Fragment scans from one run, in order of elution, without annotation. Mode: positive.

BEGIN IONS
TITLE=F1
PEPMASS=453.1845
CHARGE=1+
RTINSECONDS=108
133.086 116
140.069 134
147.053 105
148.037 106
172.110 103
209.077 173
238.102 110
244.096 131
438.217 124
453.185 999
END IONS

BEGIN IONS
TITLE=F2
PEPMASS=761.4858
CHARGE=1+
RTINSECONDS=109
695.956 6
715.428 6
761.492 999
END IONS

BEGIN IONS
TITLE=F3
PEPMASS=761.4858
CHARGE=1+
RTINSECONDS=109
123.048 10
309.184 16
451.217 6
475.322 9
504.004 24
553.256 6
745.453 9
761.490 999
END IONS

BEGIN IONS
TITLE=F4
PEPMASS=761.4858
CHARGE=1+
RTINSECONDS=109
250.112 20
380.226 13
475.329 30
476.324 14
506.101 17
532.273 14
603.376 20
716.457 44
735.166 21
761.490 999
END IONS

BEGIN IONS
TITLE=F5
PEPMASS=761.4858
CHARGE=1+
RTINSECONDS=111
175.128 27
367.129 38
380.217 51
405.179 28
407.091 27
491.271 62
569.237 26
576.142 35
744.450 26
761.485 999
END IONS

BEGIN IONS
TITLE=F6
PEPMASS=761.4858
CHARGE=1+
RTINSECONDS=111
59.048 118
233.087 44
293.170 52
335.160 54
351.185 58
382.114 51
473.310 51
489.126 42
743.498 43
761.488 999
END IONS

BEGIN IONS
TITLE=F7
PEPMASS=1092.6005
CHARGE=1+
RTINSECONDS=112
373.207 9
421.157 6
448.290 16
904.323 5
1048.568 9
1084.601 10
1086.114 5
1086.470 5
1092.604 999
END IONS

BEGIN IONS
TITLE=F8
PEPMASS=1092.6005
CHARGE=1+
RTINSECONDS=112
364.180 9
729.419 13
851.531 14
873.543 12
949.525 9
1002.561 26
1048.563 20
1055.117 12
1064.593 14
1092.607 999
END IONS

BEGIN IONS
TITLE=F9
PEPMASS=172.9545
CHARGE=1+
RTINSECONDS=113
53.036 90
58.064 143
65.034 83
71.058 327
74.014 178
91.051 185
108.042 140
108.982 999
109.984 185
111.980 105
END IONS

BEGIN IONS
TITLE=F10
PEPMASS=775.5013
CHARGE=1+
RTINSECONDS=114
368.045 6
489.148 9
502.599 20
504.301 9
775.504 999
END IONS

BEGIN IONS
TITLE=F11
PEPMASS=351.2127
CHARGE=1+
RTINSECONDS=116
53.919 11
149.094 12
225.114 53
262.705 24
283.107 8
308.135 20
311.125 11
335.220 262
336.223 28
351.215 999
END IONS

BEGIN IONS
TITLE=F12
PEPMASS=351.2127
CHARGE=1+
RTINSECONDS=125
169.143 6
200.154 5
223.092 22
295.154 14
351.214 999
END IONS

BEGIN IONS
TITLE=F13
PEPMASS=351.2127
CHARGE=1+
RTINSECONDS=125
57.067 25
58.062 23
151.042 22
193.134 20
223.091 285
224.091 42
224.107 72
249.101 19
253.147 24
351.213 999
END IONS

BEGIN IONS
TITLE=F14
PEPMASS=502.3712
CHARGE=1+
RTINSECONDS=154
89.050 38
107.074 69
165.074 37
177.102 52
209.111 41
247.190 72
359.195 164
467.916 47
485.334 999
486.334 330
END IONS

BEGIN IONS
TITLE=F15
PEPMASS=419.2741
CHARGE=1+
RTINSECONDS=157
57.058 125
71.075 306
83.074 287
85.093 140
89.048 567
99.106 157
133.075 759
177.099 224
239.135 999
240.146 127
END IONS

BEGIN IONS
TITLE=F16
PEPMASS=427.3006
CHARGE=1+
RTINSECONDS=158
69.028 11
71.084 20
271.149 102
273.168 9
306.238 40
409.306 10
411.301 20
411.891 15
413.306 23
427.302 999
END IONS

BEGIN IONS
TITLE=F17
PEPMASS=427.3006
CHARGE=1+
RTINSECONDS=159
71.082 31
72.083 25
85.097 16
89.056 64
133.078 34
140.099 21
165.089 21
233.142 25
271.150 84
427.299 999
END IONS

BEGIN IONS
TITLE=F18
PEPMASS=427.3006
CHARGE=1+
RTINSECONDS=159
57.065 734
71.081 999
72.085 316
81.063 644
83.043 322
85.100 201
91.047 124
95.080 568
121.060 956
137.053 262
END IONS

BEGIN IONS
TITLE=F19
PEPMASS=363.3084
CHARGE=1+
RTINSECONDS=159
58.069 177
71.081 120
89.056 732
133.084 264
177.107 99
195.117 570
196.119 90
302.269 123
349.264 79
363.305 999
END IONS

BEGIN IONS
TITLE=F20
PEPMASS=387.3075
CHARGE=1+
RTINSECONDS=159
57.031 213
75.040 520
76.047 93
85.096 99
111.114 135
131.068 443
132.068 90
212.098 104
239.233 483
387.304 999
END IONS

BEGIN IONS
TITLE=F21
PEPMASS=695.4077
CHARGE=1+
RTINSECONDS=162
59.057 12
157.121 8
325.184 13
387.186 7
621.399 9
653.267 9
654.332 8
678.337 7
680.377 8
695.412 999
END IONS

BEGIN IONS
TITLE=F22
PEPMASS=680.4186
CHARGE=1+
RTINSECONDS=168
111.043 28
153.077 33
163.115 42
250.183 24
398.236 23
470.152 26
493.261 31
550.341 32
650.918 36
680.420 999
END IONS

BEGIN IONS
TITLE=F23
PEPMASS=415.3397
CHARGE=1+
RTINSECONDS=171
57.036 140
95.083 109
113.056 222
131.070 487
179.173 147
249.260 127
267.266 459
285.270 155
382.269 165
415.334 999
END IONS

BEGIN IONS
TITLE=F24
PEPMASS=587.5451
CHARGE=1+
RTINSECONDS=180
71.084 116
89.056 78
133.067 53
149.132 153
177.089 170
178.090 63
180.067 56
197.063 103
333.179 88
587.553 999
END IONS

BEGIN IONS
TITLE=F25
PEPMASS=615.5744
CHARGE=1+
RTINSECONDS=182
233.084 12
321.254 9
322.237 25
430.356 9
481.766 8
584.521 9
600.411 23
611.790 10
613.433 11
615.577 999
END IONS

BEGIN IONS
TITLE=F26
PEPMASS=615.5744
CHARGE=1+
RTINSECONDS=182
175.087 24
239.130 22
313.269 21
319.240 18
321.240 23
331.162 30
379.161 21
444.238 19
559.251 22
615.577 999
END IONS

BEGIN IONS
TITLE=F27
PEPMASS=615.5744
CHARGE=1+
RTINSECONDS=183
66.007 57
67.052 76
85.100 56
130.056 49
161.089 51
319.144 42
321.240 69
324.266 40
436.278 44
615.577 999
END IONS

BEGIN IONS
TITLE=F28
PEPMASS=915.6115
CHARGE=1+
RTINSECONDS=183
55.018 12
239.046 13
351.254 14
630.447 14
733.530 13
861.525 24
873.407 20
901.259 24
912.128 14
915.613 999
END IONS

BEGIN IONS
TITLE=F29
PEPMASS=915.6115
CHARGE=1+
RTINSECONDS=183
259.171 30
260.165 30
398.114 21
451.194 27
617.507 21
696.432 23
711.301 20
804.548 20
815.666 31
915.614 999
END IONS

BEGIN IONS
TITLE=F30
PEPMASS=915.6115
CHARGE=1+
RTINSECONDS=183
57.033 171
71.083 26
115.073 32
157.120 32
259.167 72
260.174 31
648.417 26
659.451 42
860.450 29
915.616 999
END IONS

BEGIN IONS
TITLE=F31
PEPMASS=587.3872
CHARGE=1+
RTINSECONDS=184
277.233 69
389.312 114
511.337 24
547.436 72
587.388 999
END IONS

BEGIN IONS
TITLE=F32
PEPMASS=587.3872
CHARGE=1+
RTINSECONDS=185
263.044 780
277.234 717
308.300 596
310.205 595
410.295 999
468.219 980
504.042 617
509.333 676
570.353 931
573.396 690
END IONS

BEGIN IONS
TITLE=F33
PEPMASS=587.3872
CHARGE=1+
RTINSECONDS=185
85.106 544
95.083 305
99.083 999
153.123 440
231.060 467
269.170 669
281.047 950
361.225 357
533.334 163
END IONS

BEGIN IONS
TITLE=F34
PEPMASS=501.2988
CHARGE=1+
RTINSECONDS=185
133.079 974
267.207 999
330.187 359
END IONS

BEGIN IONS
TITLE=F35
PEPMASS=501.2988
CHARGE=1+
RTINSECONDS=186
52.996 999
111.042 450
117.086 549
133.063 454
256.125 913
283.215 386
313.171 298
314.182 403
472.280 400
485.355 290
END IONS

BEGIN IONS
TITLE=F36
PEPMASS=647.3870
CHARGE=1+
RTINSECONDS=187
85.103 9
242.275 44
407.290 41
478.394 11
645.259 11
647.395 999
END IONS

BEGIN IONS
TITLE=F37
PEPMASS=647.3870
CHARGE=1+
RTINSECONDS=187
85.062 68
202.048 48
283.269 96
302.129 103
313.282 78
351.132 59
379.206 60
421.207 52
556.409 97
647.386 999
END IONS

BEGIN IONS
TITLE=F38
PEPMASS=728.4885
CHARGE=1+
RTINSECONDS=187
85.065 94
153.091 59
359.205 57
394.270 59
605.309 45
661.454 135
668.370 140
679.446 32
686.439 66
728.494 999
END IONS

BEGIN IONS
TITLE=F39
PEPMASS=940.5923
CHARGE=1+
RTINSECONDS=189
593.571 14
784.605 34
922.655 34
934.778 15
940.602 999
END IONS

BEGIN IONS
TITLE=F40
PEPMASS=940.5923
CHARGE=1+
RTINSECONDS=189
165.126 43
219.172 41
220.171 116
259.183 35
673.474 23
857.753 54
905.791 21
936.167 34
940.591 999
END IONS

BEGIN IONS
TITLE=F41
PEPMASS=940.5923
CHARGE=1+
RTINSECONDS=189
242.278 67
491.209 92
577.386 46
657.466 75
676.458 75
870.469 39
884.717 38
898.167 287
937.112 35
940.597 999
END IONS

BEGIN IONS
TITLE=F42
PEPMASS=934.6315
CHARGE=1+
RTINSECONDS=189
674.408 214
749.415 87
803.460 196
806.487 205
822.506 76
878.554 105
893.398 139
916.597 173
929.146 77
934.632 999
END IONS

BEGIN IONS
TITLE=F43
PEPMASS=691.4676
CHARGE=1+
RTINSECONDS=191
379.169 31
435.233 999
436.237 299
437.243 35
END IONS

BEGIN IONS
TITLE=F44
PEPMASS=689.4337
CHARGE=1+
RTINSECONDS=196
127.113 70
234.173 79
269.112 42
347.138 63
433.222 67
463.360 81
644.467 36
671.529 100
672.566 102
689.439 999
END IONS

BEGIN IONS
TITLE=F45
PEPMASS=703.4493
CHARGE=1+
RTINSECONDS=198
348.085 5
703.458 999
END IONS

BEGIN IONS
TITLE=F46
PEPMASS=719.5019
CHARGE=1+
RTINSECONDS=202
323.138 6
435.234 127
436.164 6
453.260 6
714.866 5
719.506 999
END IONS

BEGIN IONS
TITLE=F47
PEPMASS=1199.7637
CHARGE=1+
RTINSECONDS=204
300.903 8
1199.774 999
END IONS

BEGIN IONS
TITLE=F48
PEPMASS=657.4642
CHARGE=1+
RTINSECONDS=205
72.091 676
261.113 604
262.115 357
317.176 999
318.179 440
342.311 397
584.504 282
601.396 379
602.407 321
657.470 588
END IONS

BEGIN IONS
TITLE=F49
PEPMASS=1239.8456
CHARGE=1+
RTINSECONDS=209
259.165 94
563.216 28
855.661 40
955.576 83
1063.659 19
1121.689 54
1173.695 70
1173.785 24
1212.939 53
1239.851 999
END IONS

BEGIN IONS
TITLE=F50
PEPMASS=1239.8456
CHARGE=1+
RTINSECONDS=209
259.165 121
260.165 79
577.132 89
902.705 124
930.631 68
955.585 335
956.597 154
1072.013 59
1196.425 60
1239.850 999
END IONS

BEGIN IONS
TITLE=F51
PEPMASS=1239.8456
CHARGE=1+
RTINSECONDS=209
117.092 278
259.169 654
260.170 262
294.167 201
296.059 251
796.362 201
955.599 999
956.574 837
956.616 260
1239.857 901
END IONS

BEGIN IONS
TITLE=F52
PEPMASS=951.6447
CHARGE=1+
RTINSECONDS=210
563.372 5
566.235 5
695.411 46
696.420 13
713.415 15
945.581 6
947.557 6
949.685 6
951.651 999
END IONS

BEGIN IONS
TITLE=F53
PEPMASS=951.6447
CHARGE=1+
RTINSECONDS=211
59.060 22
267.118 10
283.254 11
318.174 10
452.446 10
695.411 203
696.404 58
697.404 24
713.413 12
951.651 999
END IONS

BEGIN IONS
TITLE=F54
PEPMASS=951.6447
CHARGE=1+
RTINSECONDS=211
59.048 42
87.043 49
695.413 999
696.413 494
697.417 121
713.414 35
951.650 219
END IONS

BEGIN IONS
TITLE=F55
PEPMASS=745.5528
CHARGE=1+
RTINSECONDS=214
107.082 25
111.043 26
359.314 26
371.090 24
413.348 7
703.714 6
745.558 999
END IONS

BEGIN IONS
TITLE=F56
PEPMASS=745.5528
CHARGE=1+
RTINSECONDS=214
117.097 24
140.069 18
163.099 43
167.072 22
183.109 41
247.094 23
371.101 30
435.234 32
679.288 34
745.559 999
END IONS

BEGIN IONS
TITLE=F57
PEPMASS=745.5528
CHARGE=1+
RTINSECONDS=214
83.090 32
175.132 49
187.092 71
371.244 33
430.284 43
435.243 210
447.264 35
543.117 43
659.462 35
745.556 999
END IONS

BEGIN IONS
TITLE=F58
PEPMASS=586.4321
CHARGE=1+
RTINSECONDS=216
57.067 829
210.092 252
251.016 190
283.265 922
379.282 195
486.354 324
530.364 520
530.385 452
571.509 286
586.429 999
END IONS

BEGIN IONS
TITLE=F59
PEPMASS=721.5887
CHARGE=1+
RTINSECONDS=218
442.376 15
616.588 9
625.378 8
717.567 11
721.593 999
END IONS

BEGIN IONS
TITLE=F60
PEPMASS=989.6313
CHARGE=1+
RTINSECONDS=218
86.053 22
129.985 15
166.090 51
311.295 29
637.370 20
689.404 18
833.609 13
844.628 50
985.337 15
989.638 999
END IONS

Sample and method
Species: Antarctic bacteria
Mass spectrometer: Agilent QTOF
Sample: treatment: sodium nitroprusside (SNP)
Data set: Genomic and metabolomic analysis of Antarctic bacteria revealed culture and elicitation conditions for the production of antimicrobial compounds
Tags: Metabolome, Antarctic, Bacteria
